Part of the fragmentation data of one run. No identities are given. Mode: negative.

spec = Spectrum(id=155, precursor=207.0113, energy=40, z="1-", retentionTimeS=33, data=[(207.0117,100),(143.0491,35),(79.9558,17),(138.9999,4),(80.9635,2),(78.9174,1),(164.8946,1)])

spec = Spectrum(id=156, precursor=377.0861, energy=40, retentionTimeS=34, data=[(104.9526,100),(92.9266,36),(332.9872,31),(94.9237,21),(112.9843,17),(341.1073,13),(223.0705,11),(89.0229,9),(213.9512,9),(59.0123,9),(172.9406,8),(151.9499,8),(377.0866,8),(240.9289,6),(124.9384,6),(179.0555,6),(102.9552,6),(101.0231,5),(71.0124,5),(250.9827,4),(79.9556,4),(288.9963,4)])

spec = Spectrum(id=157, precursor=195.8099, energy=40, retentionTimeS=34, data=[(96.9587,100),(128.0341,41),(79.9558,15),(181.0009,10),(152.0343,7),(57.9742,5),(95.9508,3),(135.0077,3),(80.9638,3),(122.0361,3)])

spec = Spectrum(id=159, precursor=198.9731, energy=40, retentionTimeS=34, data=[(135.0440,100),(155.1431,52),(156.8938,41),(79.9558,27),(93.0331,17),(135.0099,17),(138.9999,13),(88.0390,8),(131.0336,7),(139.1116,7),(61.9868,6),(113.0230,6),(134.0056,6),(57.9740,5),(80.9636,5),(111.0802,5),(108.0204,5),(87.0434,4),(166.9809,4),(89.0423,4),(87.0072,4),(155.1070,4)])

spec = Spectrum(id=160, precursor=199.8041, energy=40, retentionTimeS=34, data=[(96.9586,100),(172.0066,80),(134.0057,68),(79.9558,64),(114.0232,44),(57.9741,37),(132.0290,25),(136.0017,22),(75.0072,22),(136.0473,20),(156.1468,19),(61.9868,16),(70.0285,14),(167.9745,10),(68.9967,9),(80.9639,8),(139.1118,7),(108.0441,7),(128.0395,7),(69.9920,7),(120.0651,7),(95.9746,7)])

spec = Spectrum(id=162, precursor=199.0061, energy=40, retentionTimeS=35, data=[(199.0065,100),(156.8938,88),(135.0440,62),(155.1431,48),(79.9558,16),(135.0097,13),(138.9998,13),(131.0336,12),(93.0331,11),(139.1114,9),(88.0388,8),(87.0437,7),(57.0330,6),(113.0231,6),(155.1068,6),(101.0036,6),(87.0071,5),(137.0960,5),(59.0123,5),(111.0799,4),(89.0423,4),(137.0598,4)])

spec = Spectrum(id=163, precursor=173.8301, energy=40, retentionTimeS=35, data=[(61.9868,100),(87.0073,13),(155.9459,12),(131.0814,12),(112.0837,11),(58.9930,10),(156.0463,9),(57.9967,9),(89.0229,8),(128.0002,8),(129.9946,7),(116.0228,6),(74.0230,5),(146.0617,5),(115.0194,5),(101.0036,4),(110.0676,4),(129.8781,3),(98.0403,3),(114.0229,3),(102.0070,3),(115.9191,3)])

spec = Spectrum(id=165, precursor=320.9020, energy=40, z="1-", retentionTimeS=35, data=[(147.0553,100),(308.0034,19),(301.8333,18),(51.0798,18),(55.0361,14)])

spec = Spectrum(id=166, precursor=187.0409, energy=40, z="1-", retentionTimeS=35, data=[(187.0412,100),(115.0195,99),(71.0123,5),(125.0960,3)])

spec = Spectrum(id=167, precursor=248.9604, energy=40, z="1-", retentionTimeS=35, data=[(112.9843,100),(108.0202,8),(93.0331,5),(79.9559,5),(181.0474,4),(80.9637,4),(184.0012,3),(185.0003,3)])

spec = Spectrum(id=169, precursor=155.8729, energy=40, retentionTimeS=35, data=[(57.9742,100),(155.8732,62)])

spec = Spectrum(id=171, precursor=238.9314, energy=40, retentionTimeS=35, data=[(102.9554,100),(94.9347,26),(155.0453,20),(171.0653,15),(127.0753,13),(112.9845,8),(96.9585,6),(193.0844,5),(195.1020,5),(151.1117,5),(181.0483,4),(57.0330,4),(196.0277,4),(80.9636,4),(59.0122,4),(68.8941,3),(195.1389,3),(167.1074,3),(164.8944,3),(68.8903,3),(83.0488,3),(169.0090,3)])

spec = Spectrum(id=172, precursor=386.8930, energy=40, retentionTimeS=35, data=[(102.9555,100),(318.9047,56),(104.9526,31),(89.0231,29),(59.0122,25),(341.1093,24),(115.0194,23),(87.0071,21),(97.0645,16),(125.0954,14),(143.0700,13),(57.0331,13),(71.0122,11),(85.0280,11),(96.9585,10),(167.0316,10),(187.0968,10),(112.9843,9),(251.0954,9),(369.1922,8),(179.0550,7),(86.9816,7)])

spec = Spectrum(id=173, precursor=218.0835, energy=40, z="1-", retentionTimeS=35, data=[(218.0839,100),(89.0229,32),(115.0195,18),(146.0619,14),(71.0123,5),(98.0403,3),(128.0508,2),(121.9540,1),(170.0618,1),(88.0388,1),(80.9151,1),(200.0736,1),(115.0750,1),(87.0072,1),(175.0504,1),(114.0356,1),(102.0033,1),(120.0655,1),(149.9499,1),(157.0865,1)])

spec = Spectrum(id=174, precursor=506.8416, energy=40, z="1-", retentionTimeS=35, data=[(318.9048,100),(89.0229,52),(439.1942,44),(316.9067,36),(209.0792,25),(68.9006,21),(195.0632,19),(147.0553,17),(392.9933,10),(127.0753,7),(167.0325,7),(121.0759,7),(139.0062,6),(96.9590,6),(275.1460,6),(361.0263,5),(61.9869,5)])

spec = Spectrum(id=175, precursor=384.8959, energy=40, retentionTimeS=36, data=[(112.9843,100),(102.9554,33),(316.9088,14),(115.0194,13),(68.9012,12),(180.9722,11),(87.0073,8),(59.0123,8),(79.9560,8),(317.1598,7),(63.9433,6),(181.0471,6),(248.9615,6),(249.0762,6),(165.0915,5),(173.0256,5),(305.0329,5),(96.9582,5),(249.0363,5),(61.0087,5),(228.9654,4),(317.0634,4)])

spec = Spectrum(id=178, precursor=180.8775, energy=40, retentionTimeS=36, data=[(112.9843,100),(57.9742,44),(78.9575,36),(153.0294,27),(116.9332,24),(180.8777,24),(96.9588,13),(113.0592,13),(95.0489,11),(139.0153,11),(71.0123,10),(163.8866,9),(166.0262,9),(137.0961,9),(138.0182,9),(59.0123,9),(101.0229,8),(68.9942,5),(164.8950,5),(137.0233,5),(136.9821,5),(59.9699,5)])

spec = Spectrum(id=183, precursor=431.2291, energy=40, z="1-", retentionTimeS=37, data=[(125.0960,100),(187.0969,88),(431.2292,60),(261.1346,24),(97.0644,11),(123.0803,6),(57.0330,4),(147.0554,2)])

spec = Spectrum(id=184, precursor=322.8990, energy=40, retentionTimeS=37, data=[(255.0731,100),(227.0777,96),(96.9587,53),(255.1059,22),(217.1601,21),(167.1069,19),(235.1712,16),(279.1599,14),(211.0972,14),(186.9289,13),(79.9556,11),(175.0500,11),(149.0713,10),(178.0992,8),(57.0330,8),(162.1043,8),(147.0549,8),(89.0231,8),(94.9347,7),(197.0271,7),(141.0550,7),(78.9577,7)])

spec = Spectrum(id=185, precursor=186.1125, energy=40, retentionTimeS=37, data=[(125.0960,100),(114.0231,62),(186.1128,52),(115.0195,23),(97.0645,12),(144.0025,6),(123.0804,6),(142.1226,5),(71.0123,5),(57.0331,4),(158.8923,2),(168.1024,2)])

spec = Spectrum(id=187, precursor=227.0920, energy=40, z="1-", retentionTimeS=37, data=[(139.1117,100),(227.0923,13),(130.9825,13),(158.9775,9),(183.1019,9),(102.9873,4),(209.0813,4),(165.0911,4),(96.9306,3)])

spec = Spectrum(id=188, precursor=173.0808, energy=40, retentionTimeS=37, data=[(111.0802,100),(173.0811,56),(129.0909,55),(115.0195,15),(83.0487,14),(101.0037,12),(128.9915,11),(154.9464,8),(109.0646,6),(57.0331,6),(155.0702,4),(99.9243,3),(127.0754,3),(145.0351,2)])

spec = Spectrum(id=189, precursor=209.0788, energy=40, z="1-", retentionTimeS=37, data=[(78.9575,100),(209.0795,49),(141.0910,26),(153.0312,19),(96.9586,9),(181.0838,8),(165.0911,4),(164.9498,3)])

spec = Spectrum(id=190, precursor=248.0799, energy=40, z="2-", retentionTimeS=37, data=[(184.0010,100),(248.0806,92),(184.5032,11),(79.9558,9),(176.9931,8),(191.0090,4),(200.5002,3),(287.0388,3),(171.9829,2)])

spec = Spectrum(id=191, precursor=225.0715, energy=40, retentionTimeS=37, data=[(94.9348,100),(225.0724,67),(207.1385,10),(169.0084,8),(78.9575,8),(181.1590,5),(79.9558,5),(163.1119,4),(80.9638,2),(181.1227,2)])

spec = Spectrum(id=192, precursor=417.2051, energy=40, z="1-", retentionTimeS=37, data=[(147.0553,100),(121.0759,97),(111.0802,38),(125.0959,34),(187.0968,32),(173.0811,30),(247.1191,10),(261.1342,7),(83.0486,5),(97.0642,5),(269.1415,5),(57.0329,4),(159.8927,4),(80.0488,3),(78.9575,3),(96.9586,3),(123.0802,2),(385.0664,2),(134.8931,2)])

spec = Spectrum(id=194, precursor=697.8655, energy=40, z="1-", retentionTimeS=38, data=[(115.9192,100),(125.0964,94),(456.0350,84),(239.0878,81),(207.9697,75),(147.0553,69)])

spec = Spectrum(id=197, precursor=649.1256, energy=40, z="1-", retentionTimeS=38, data=[(649.1271,100),(191.9733,72),(386.0210,25),(353.0226,18),(83.0124,18),(110.9385,17),(380.0340,11),(176.0709,11),(175.0510,10),(275.0237,9),(385.0126,8),(192.9572,8),(116.9253,8),(257.0130,7),(208.9758,7),(134.0238,7),(107.0362,7),(92.0492,7),(302.9825,6),(218.9610,6),(118.0286,6),(256.0065,5)])

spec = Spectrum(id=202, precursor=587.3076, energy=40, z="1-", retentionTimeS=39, data=[(587.3085,100),(125.0960,81),(187.0969,66),(111.0802,47),(173.0811,35),(417.2140,32),(431.2291,15),(97.0644,11),(261.1349,9),(123.0802,7),(83.0487,6),(57.0331,6),(247.1195,4),(243.1251,3),(569.3032,2),(69.9837,2),(109.0642,2)])

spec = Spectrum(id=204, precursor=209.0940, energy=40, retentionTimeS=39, data=[(78.9575,100),(209.0950,47),(153.0312,19),(176.8580,9),(165.1277,5),(177.8592,3),(167.0468,3)])

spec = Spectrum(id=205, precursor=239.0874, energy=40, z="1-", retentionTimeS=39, data=[(94.9347,100),(239.0886,60),(195.1384,15),(169.0085,8),(167.1070,5),(78.9575,4),(135.0804,2),(98.9543,2),(183.0242,2)])

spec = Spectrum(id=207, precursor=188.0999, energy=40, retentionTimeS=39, data=[(159.8930,100),(143.8979,100),(126.0993,89),(188.1002,41),(144.8966,32),(160.8917,30),(125.0960,14),(98.0678,9),(124.0836,7),(144.1103,5),(97.0645,4),(99.9245,3),(144.0443,3),(115.0194,3),(57.0330,3),(116.0227,3),(142.8892,2)])

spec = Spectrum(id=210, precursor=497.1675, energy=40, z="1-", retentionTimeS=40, data=[(497.1674,100),(171.9827,79),(417.2115,44),(108.0203,30),(289.0537,23),(158.8921,15),(172.9904,15),(93.0331,15),(79.9558,14),(421.0509,5),(96.9586,4),(369.0123,4),(156.8935,2),(115.9193,2),(133.0645,2),(141.8891,2),(173.8796,2),(213.0232,2),(289.0861,2)])

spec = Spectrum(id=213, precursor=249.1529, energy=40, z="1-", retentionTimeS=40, data=[(249.1535,100),(79.9558,90),(80.9637,6)])

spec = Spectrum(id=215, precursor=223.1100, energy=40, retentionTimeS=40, data=[(78.9575,100),(223.1110,46),(153.0312,23),(162.8925,11),(146.8974,8),(161.8846,5),(190.8876,3),(167.0470,3)])

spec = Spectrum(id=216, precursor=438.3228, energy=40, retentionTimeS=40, data=[(80.9637,100),(115.9195,47),(99.9244,34),(337.0742,29),(394.1444,28),(279.0680,23),(430.9973,16),(61.9867,14),(322.8254,13),(430.8571,13)])

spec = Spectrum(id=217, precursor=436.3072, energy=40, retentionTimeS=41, data=[(80.9635,100),(61.9869,47),(96.9588,35),(151.0762,33),(147.0558,27),(121.0756,26),(79.9559,26),(118.0391,20),(129.8729,19),(68.9684,18)])

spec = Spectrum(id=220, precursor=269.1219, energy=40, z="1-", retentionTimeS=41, data=[(269.1213,100),(72.9916,79),(129.0545,55),(197.0272,31),(139.0754,13),(183.0115,9),(207.1385,9),(195.1382,9),(181.1592,9),(230.0258,6),(198.0360,5),(62.9627,5),(101.0595,4),(225.1491,4),(184.0189,4),(184.0008,3),(83.0485,3),(225.1842,3),(155.0699,3),(228.9898,3),(96.9305,2),(111.0799,2)])

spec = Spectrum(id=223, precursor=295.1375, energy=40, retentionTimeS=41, data=[(295.1373,100),(194.0942,78),(251.1657,61),(183.1383,61),(193.0864,17),(209.0273,15),(223.0434,12),(198.0892,11),(101.0594,11),(195.1021,10),(165.0911,8),(151.0754,8),(210.0350,7),(237.0595,7),(195.1383,6),(97.0645,5),(109.0281,4),(59.0123,4),(242.0262,3),(223.1334,3),(181.0864,3),(224.0509,3)])

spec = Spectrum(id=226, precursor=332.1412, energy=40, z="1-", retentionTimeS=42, data=[(94.0648,100),(332.1421,96),(213.1033,79),(92.0492,39),(296.1417,6),(239.0857,5),(301.1619,5),(80.9637,4)])

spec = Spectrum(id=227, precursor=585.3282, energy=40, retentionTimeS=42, data=[(125.0960,100),(187.0970,62),(585.3301,52),(171.1017,44),(415.2367,27),(431.2298,25),(97.0645,13),(261.1346,12),(123.0801,8),(243.1250,7),(227.1081,7),(57.0329,6),(511.2503,3),(211.0776,3),(65.8931,3),(61.9866,3),(206.7643,3),(79.9555,2),(79.0960,2)])

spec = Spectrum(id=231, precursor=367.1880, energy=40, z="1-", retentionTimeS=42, data=[(151.0754,100),(235.1706,87),(279.1604,7),(136.0514,6),(324.1821,5),(178.0999,4),(207.1385,4),(121.0281,3),(207.1747,3),(87.0184,3),(323.1340,3),(367.1867,2),(168.0419,2)])

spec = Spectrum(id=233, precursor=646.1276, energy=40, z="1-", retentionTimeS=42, data=[(646.1290,100),(188.9750,98),(377.0353,21),(134.0236,20),(527.0898,17),(214.9783,12),(189.9593,11),(118.0286,9),(83.0124,8),(270.0101,7),(113.9273,7),(107.0363,7),(295.0047,6),(253.0070,6),(175.0508,5),(339.0331,4),(106.0285,4),(230.9868,4),(297.1534,4),(458.0697,3),(92.0492,3),(220.9657,3)])

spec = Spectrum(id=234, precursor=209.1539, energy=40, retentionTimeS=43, data=[(209.1542,100),(78.9575,82),(176.8580,20),(153.0312,15),(177.8591,12),(167.0469,3),(151.0753,3),(92.9942,2)])

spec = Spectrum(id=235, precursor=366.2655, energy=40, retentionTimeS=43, data=[(298.1578,100),(96.9588,97),(115.9192,87),(70.0760,79),(79.9558,51),(299.0886,46),(338.3415,43),(151.0760,42),(279.1719,42),(326.0032,41)])

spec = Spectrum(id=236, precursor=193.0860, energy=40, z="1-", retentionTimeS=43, data=[(193.0864,100),(148.8996,9),(164.8946,8),(149.0961,4),(146.8624,3),(177.0550,3),(136.0155,2),(61.9868,2),(183.1018,2)])

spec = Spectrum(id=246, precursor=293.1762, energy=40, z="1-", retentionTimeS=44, data=[(221.1546,100),(236.1057,71),(220.1470,53),(205.1230,9),(192.1149,8),(71.0123,8),(293.1765,7),(177.0913,6),(218.0950,2)])

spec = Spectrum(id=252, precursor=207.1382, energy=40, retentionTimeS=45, data=[(207.1388,100),(174.8602,21),(177.0913,12),(192.1150,7),(164.8945,3),(125.0960,3),(149.0962,3),(99.0801,2),(191.1436,1),(97.0645,1),(93.0332,1),(171.8811,1),(161.8850,1),(160.8853,1),(143.0496,1),(151.1122,1),(139.8911,1),(113.0960,1),(116.9948,1)])

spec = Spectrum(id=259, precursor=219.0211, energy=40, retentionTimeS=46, data=[(162.1041,100),(219.0217,65),(158.8923,27),(142.8970,22),(201.0105,14),(157.8842,13),(147.0804,8),(186.8869,6),(178.9916,5),(198.9987,4),(159.8927,4),(143.8974,4),(198.9815,4),(191.1026,3),(175.1119,3),(104.9944,2),(132.9890,2)])

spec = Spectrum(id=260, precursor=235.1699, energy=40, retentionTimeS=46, data=[(151.0754,100),(136.0518,20),(235.1706,15),(121.0283,5),(207.1752,2)])

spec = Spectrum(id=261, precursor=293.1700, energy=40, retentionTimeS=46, data=[(221.1546,100),(236.1057,71),(220.1467,52),(205.1229,8),(71.0123,7),(192.1151,7),(177.0912,6),(218.0949,2)])

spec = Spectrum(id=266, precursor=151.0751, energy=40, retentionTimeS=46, data=[(151.0754,100),(136.0518,38),(118.8985,5),(108.0202,2),(135.0441,1),(121.0282,1)])

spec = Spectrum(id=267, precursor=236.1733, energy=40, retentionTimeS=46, data=[(177.0912,100),(192.1149,75),(152.0788,48),(151.0754,33),(148.0519,22),(218.0948,19),(236.1724,12),(217.0869,8),(137.0553,6),(136.0518,6),(190.0983,4),(149.0961,3),(121.0281,2),(176.0835,2)])

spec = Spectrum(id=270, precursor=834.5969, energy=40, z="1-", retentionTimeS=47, data=[(265.1481,100),(96.9587,63)])

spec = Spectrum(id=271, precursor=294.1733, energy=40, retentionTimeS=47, data=[(222.1579,100),(221.1512,66),(237.1090,60),(236.1057,19),(220.1469,13),(71.0123,7),(206.1264,7),(193.1184,6),(178.0947,5),(177.0915,3),(219.0986,2),(192.1146,2)])

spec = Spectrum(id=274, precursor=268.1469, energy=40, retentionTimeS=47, data=[(98.9541,100),(268.1473,85),(98.9623,19),(96.9582,5),(208.1420,2),(81.9515,2)])

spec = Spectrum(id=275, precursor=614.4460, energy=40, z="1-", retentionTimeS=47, data=[(265.1481,100),(96.9587,66)])

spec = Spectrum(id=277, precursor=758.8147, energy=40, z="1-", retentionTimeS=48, data=[(318.9059,100),(282.9278,31),(251.2058,31),(220.1675,31),(322.7592,28),(352.3559,28),(88.1017,27),(68.9933,24)])

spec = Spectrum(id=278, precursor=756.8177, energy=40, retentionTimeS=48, data=[(316.9095,100),(318.9044,80),(79.9329,32),(489.4807,32),(67.9961,28)])

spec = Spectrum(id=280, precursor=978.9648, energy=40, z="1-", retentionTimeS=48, data=[(265.1472,100),(96.9588,91),(585.4059,24),(905.5131,23),(371.7725,21),(161.8939,19),(112.8477,19),(118.9774,16)])

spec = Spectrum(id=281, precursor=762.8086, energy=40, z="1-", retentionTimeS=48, data=[(320.9034,100),(318.9071,72),(284.9246,59),(655.8557,56),(715.7495,48),(62.9006,43),(120.0003,43),(148.9467,42),(180.7856,41),(170.9615,41),(655.7105,37)])

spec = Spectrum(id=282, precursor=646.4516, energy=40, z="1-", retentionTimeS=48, data=[(297.1527,100),(183.0113,24),(184.0193,4),(216.0098,2)])

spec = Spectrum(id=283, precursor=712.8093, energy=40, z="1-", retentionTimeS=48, data=[(311.1686,100),(96.9589,73),(282.9274,70),(280.9297,65),(316.9101,64),(279.7750,50),(114.0193,50)])

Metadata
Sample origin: Mus musculus
Instrument: Thermo Q Exactive Plus Orbitrap
Preparation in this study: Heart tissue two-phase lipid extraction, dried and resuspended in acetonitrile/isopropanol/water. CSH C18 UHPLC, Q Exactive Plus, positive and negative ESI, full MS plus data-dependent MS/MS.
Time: 8 weeks post-surgery
Method: negative ion mode, reversed phase C18
Material: heart
Genotype: Fgf21 floxed control (wild type)
Treatment: sham surgery (control)
Study: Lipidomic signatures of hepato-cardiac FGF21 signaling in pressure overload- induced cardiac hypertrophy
